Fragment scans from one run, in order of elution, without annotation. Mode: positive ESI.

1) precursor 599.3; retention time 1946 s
180.9 (53), 197.0 (91), 209.0 (55), 251.1 (51), 269.1 (100), 281.1 (53), 293.1 (48), 295.4 (66), 335.2 (55), 337.1 (93), 339.1 (62), 345.1 (58), 351.1 (57), 366.1 (81), 451.2 (49), 463.2 (49), 478.2 (63), 541.5 (51)

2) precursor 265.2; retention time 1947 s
129.2 (49), 129.6 (5), 137.3 (13), 142.5 (5), 169.1 (35), 169.5 (4), 201.2 (37), 201.6 (4), 204.1 (21), 220.2 (24), 247.2 (100), 247.6 (10)

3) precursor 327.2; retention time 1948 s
210.9 (33), 239.2 (100), 239.6 (9), 255.2 (49), 255.6 (6), 273.1 (17), 309.1 (95), 309.5 (11)

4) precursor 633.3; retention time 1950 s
179.1 (33), 195.1 (33), 209.0 (76), 223.2 (46), 237.1 (42), 251.2 (89), 269.1 (75), 293.1 (34), 297.2 (42), 311.2 (35), 329.1 (50), 337.2 (62), 343.0 (43), 385.2 (33), 460.1 (65), 575.3 (54), 597.3 (33), 601.4 (100)

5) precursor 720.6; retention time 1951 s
255.0 (84), 267.0 (81), 285.1 (73), 307.0 (100), 329.2 (87), 355.1 (71), 357.1 (65), 377.2 (70), 383.1 (100), 385.2 (77), 431.2 (66), 436.2 (65), 475.1 (52), 529.4 (78), 561.5 (55), 603.2 (82), 635.2 (68), 683.6 (52)

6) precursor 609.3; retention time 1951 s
195.1 (58), 197.1 (60), 255.1 (90), 271.0 (66), 272.0 (54), 286.9 (59), 309.2 (61), 327.1 (79), 337.2 (52), 343.2 (100), 357.0 (53), 369.2 (63), 401.2 (88), 403.1 (100), 417.2 (67), 461.2 (48), 477.3 (55), 551.2 (59)

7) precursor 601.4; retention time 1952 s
309.2 (69), 309.6 (8), 437.2 (34), 510.2 (100), 510.6 (11), 583.6 (49), 583.9 (4)

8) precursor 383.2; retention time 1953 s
207.1 (68), 207.4 (6), 222.9 (18), 253.3 (100), 253.7 (12), 295.1 (46)

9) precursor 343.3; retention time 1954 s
169.1 (11), 183.1 (27), 195.1 (8), 255.1 (100), 255.5 (12), 275.2 (25)

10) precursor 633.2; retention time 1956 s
211.8 (65), 223.1 (68), 237.1 (57), 239.3 (56), 279.1 (74), 295.1 (94), 311.2 (100), 325.1 (92), 329.1 (59), 351.2 (74), 353.1 (58), 363.1 (53), 369.1 (91), 371.3 (90), 385.3 (64), 411.2 (76), 473.3 (63), 501.2 (63)

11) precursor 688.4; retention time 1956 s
255.1 (60), 309.1 (71), 313.2 (53), 357.2 (61), 367.1 (63), 369.1 (51), 381.2 (71), 383.2 (74), 385.1 (74), 387.1 (61), 399.2 (69), 425.1 (100), 443.2 (60), 455.2 (58), 497.3 (60), 557.4 (53), 649.0 (55), 669.3 (58)

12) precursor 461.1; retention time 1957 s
181.1 (22), 193.1 (18), 195.1 (50), 197.2 (45), 227.1 (16), 237.1 (20), 255.0 (100), 269.2 (36), 271.0 (37), 313.1 (37), 329.1 (39), 330.1 (16), 345.0 (16), 353.2 (18), 355.2 (19), 387.1 (23), 425.2 (25), 443.2 (64)

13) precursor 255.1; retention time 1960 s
95.3 (19), 95.8 (41), 96.2 (5), 123.3 (32), 124.2 (5), 138.1 (37), 140.2 (42), 140.6 (5), 181.2 (100), 181.4 (30), 197.0 (10), 237.2 (47), 237.6 (6)

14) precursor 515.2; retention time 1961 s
180.9 (69), 209.0 (78), 223.1 (70), 235.1 (42), 241.1 (51), 251.0 (46), 251.9 (49), 253.1 (100), 255.1 (93), 267.2 (65), 271.0 (47), 283.1 (79), 323.2 (85), 329.2 (67), 423.1 (69), 441.2 (65), 496.2 (48), 498.2 (75)

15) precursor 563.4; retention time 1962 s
197.0 (43), 209.0 (55), 250.9 (30), 255.1 (53), 267.1 (63), 269.1 (31), 271.1 (33), 281.1 (58), 283.0 (65), 285.1 (30), 341.2 (44), 355.1 (71), 357.1 (100), 401.1 (40), 431.1 (46), 454.2 (29), 529.2 (33), 545.3 (70)

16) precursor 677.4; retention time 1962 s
251.0 (100), 267.1 (68), 280.1 (41), 297.1 (56), 309.1 (43), 311.1 (65), 327.1 (42), 329.1 (51), 341.3 (46), 355.1 (53), 384.3 (73), 386.1 (42), 391.2 (42), 400.1 (44), 546.4 (49), 585.2 (43), 645.2 (90), 659.4 (81)

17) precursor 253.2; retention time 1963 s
93.3 (40), 123.2 (9), 179.1 (70), 179.5 (7), 188.9 (35), 195.1 (100), 195.3 (27), 196.1 (37)

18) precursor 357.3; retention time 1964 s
197.1 (33), 197.3 (32), 209.0 (100), 209.4 (12), 210.1 (41), 210.5 (5), 283.0 (66), 283.3 (6)

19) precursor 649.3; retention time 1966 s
211.1 (55), 229.1 (65), 238.1 (86), 239.1 (75), 255.1 (65), 265.1 (65), 313.1 (59), 341.1 (80), 343.2 (62), 345.1 (100), 353.2 (78), 371.1 (66), 415.1 (78), 419.1 (57), 473.3 (70), 497.2 (75), 575.3 (83), 595.2 (59)

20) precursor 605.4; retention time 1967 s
181.1 (47), 195.1 (100), 209.0 (94), 253.1 (60), 269.1 (75), 269.4 (50), 305.3 (59), 309.1 (93), 313.1 (55), 325.2 (84), 330.2 (48), 341.2 (47), 343.1 (49), 357.1 (54), 367.2 (46), 369.2 (62), 371.2 (76), 416.2 (49)

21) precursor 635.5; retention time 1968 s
223.1 (44), 227.0 (48), 271.1 (56), 281.0 (73), 297.1 (70), 313.2 (69), 329.1 (47), 355.1 (59), 357.3 (48), 368.2 (45), 399.1 (56), 400.2 (45), 413.3 (67), 431.1 (43), 445.1 (52), 505.2 (78), 561.4 (100), 562.0 (51)

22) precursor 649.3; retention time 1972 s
239.1 (66), 251.2 (76), 265.0 (60), 269.2 (86), 283.1 (81), 309.2 (71), 345.2 (63), 357.1 (88), 369.2 (100), 399.2 (95), 429.0 (70), 459.2 (62), 483.3 (74), 488.3 (64), 519.3 (77), 563.3 (69), 575.2 (89), 631.3 (62)

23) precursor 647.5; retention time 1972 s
211.0 (54), 255.1 (49), 266.9 (52), 283.0 (45), 293.1 (48), 297.0 (53), 309.1 (78), 313.2 (57), 325.2 (65), 327.2 (87), 329.2 (80), 330.3 (46), 343.3 (47), 383.2 (76), 399.3 (51), 443.2 (46), 517.3 (100), 573.0 (71)

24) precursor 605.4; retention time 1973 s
181.1 (68), 196.9 (51), 209.0 (69), 271.0 (48), 311.1 (58), 323.2 (46), 325.1 (39), 327.1 (54), 337.2 (50), 341.1 (50), 345.1 (57), 357.1 (55), 385.1 (45), 398.1 (38), 401.1 (51), 457.2 (100), 533.3 (39), 587.2 (42)

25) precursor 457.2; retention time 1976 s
181.1 (61), 181.5 (8), 234.1 (84), 234.5 (10), 235.1 (35), 252.8 (100), 253.2 (12), 297.2 (12), 305.1 (79), 305.4 (9), 309.2 (66), 309.6 (8), 324.9 (13), 365.2 (5)

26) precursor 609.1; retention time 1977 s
235.1 (42), 247.2 (32), 255.0 (79), 263.1 (29), 265.0 (29), 271.0 (64), 281.1 (36), 309.1 (45), 329.1 (100), 330.2 (50), 343.2 (36), 345.2 (90), 401.2 (45), 417.2 (63), 419.2 (29), 459.4 (45), 535.3 (47), 573.3 (40)

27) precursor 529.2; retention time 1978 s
166.1 (62), 181.0 (60), 209.0 (76), 211.0 (93), 235.0 (48), 251.1 (81), 253.0 (61), 265.1 (47), 283.1 (100), 295.1 (71), 323.2 (72), 325.2 (65), 329.2 (74), 341.2 (92), 369.1 (54), 441.3 (51), 455.1 (46), 519.2 (53)

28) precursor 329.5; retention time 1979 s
123.8 (16), 179.2 (26), 183.1 (30), 194.9 (13), 197.0 (100), 197.4 (10), 254.2 (25), 279.1 (5), 296.2 (11)

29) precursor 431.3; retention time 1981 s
123.1 (13), 197.1 (45), 197.4 (4), 209.1 (9), 209.9 (18), 211.1 (13), 212.9 (39), 282.9 (6), 328.8 (100), 329.2 (12), 397.2 (54), 397.6 (7)

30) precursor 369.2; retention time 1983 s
109.4 (3), 151.3 (8), 179.2 (10), 181.2 (4), 191.2 (6), 193.2 (4), 195.1 (6), 198.1 (4), 209.1 (17), 213.2 (4), 225.2 (5), 232.9 (6), 271.1 (5), 295.1 (4), 350.1 (4), 351.2 (9), 368.8 (75), 369.4 (100)

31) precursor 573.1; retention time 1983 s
209.0 (62), 221.0 (93), 266.1 (35), 269.2 (34), 280.9 (100), 323.2 (73), 325.4 (37), 329.2 (93), 342.1 (36), 351.3 (60), 352.4 (43), 365.2 (58), 386.8 (68), 438.2 (42), 443.2 (44), 454.0 (51), 471.1 (34), 526.2 (43)

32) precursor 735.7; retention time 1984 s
269.1 (92), 283.0 (54), 291.1 (64), 300.3 (52), 329.0 (100), 341.2 (56), 349.3 (97), 368.3 (56), 371.4 (66), 384.3 (64), 391.2 (76), 399.1 (78), 412.9 (58), 417.1 (76), 600.3 (64), 682.2 (74), 688.3 (55), 695.6 (98)

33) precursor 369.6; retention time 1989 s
141.2 (4), 177.3 (3), 179.1 (3), 181.2 (3), 197.0 (3), 209.1 (9), 210.1 (4), 225.0 (4), 237.0 (7), 238.1 (6), 267.2 (3), 282.1 (3), 311.1 (6), 332.8 (3), 337.2 (5), 351.2 (5), 369.4 (100), 369.7 (36)

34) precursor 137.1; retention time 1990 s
95.5 (9), 107.6 (6), 109.4 (38), 109.7 (5), 118.1 (4), 137.2 (100)

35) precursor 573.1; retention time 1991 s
195.1 (69), 197.2 (53), 237.1 (71), 251.0 (79), 255.1 (100), 263.2 (60), 267.0 (54), 281.4 (59), 283.2 (62), 309.0 (83), 311.1 (97), 323.2 (59), 366.1 (54), 369.2 (57), 425.1 (65), 503.2 (74), 515.3 (99), 555.3 (54)

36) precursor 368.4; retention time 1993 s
131.2 (1), 156.1 (1), 177.1 (1), 181.0 (1), 209.0 (4), 235.0 (1), 242.9 (1), 247.0 (1), 249.1 (1), 254.1 (1), 281.1 (1), 292.2 (1), 293.1 (1), 295.2 (1), 309.1 (3), 321.3 (1), 349.2 (2), 368.5 (100)

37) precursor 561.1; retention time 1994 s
195.2 (48), 209.0 (47), 250.9 (46), 269.1 (36), 271.0 (56), 283.0 (74), 295.2 (40), 307.0 (31), 312.2 (33), 329.1 (82), 341.2 (25), 355.3 (26), 357.2 (31), 365.2 (27), 371.1 (29), 399.1 (36), 429.3 (29), 551.2 (100)

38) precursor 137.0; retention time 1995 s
95.5 (7), 95.9 (5), 109.4 (9), 109.7 (1), 118.2 (5), 118.4 (1), 137.2 (100)

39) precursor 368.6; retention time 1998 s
179.1 (1), 191.0 (1), 195.2 (1), 201.1 (1), 209.0 (3), 221.2 (1), 223.0 (1), 239.0 (1), 265.1 (2), 281.1 (1), 293.1 (1), 295.0 (1), 321.2 (1), 323.3 (1), 349.3 (4), 350.1 (1), 368.4 (100), 368.8 (22)

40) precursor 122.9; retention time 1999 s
121.3 (4), 123.3 (100)

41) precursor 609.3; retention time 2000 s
197.2 (55), 211.0 (61), 237.1 (66), 240.0 (51), 255.0 (100), 269.1 (59), 271.1 (60), 272.0 (76), 311.2 (58), 329.1 (49), 343.2 (78), 359.1 (57), 363.1 (50), 418.1 (52), 421.2 (58), 479.2 (51), 534.2 (83), 591.3 (66)

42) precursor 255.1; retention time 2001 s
181.0 (100), 181.4 (10), 182.2 (62), 182.6 (5)

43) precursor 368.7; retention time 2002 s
137.1 (1), 181.2 (1), 192.9 (1), 209.0 (3), 236.9 (1), 239.1 (1), 247.0 (1), 251.1 (1), 279.1 (1), 295.3 (1), 304.1 (1), 307.2 (2), 311.1 (1), 313.9 (1), 324.2 (1), 349.3 (1), 368.4 (100), 368.8 (23)

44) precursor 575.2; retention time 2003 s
181.2 (33), 208.9 (25), 211.0 (45), 235.1 (38), 262.2 (30), 297.2 (100), 309.3 (28), 311.3 (44), 329.0 (44), 343.2 (23), 357.1 (28), 369.1 (43), 383.3 (29), 411.2 (23), 415.2 (34), 427.2 (46), 445.1 (23), 538.6 (41)

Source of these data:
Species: Heteropterys umbellata
MS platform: Amazon SL (Bruker Daltonics amaZon series)
Sample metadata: method: LC-MS/MS positive ESI, C18, ion trap; setting: Sao , Brazil; material: leaves; extract: ethanol-water (4:1)
Dataset: Heteropterys umbellata (Malpighiaceae) plant extracts
Repository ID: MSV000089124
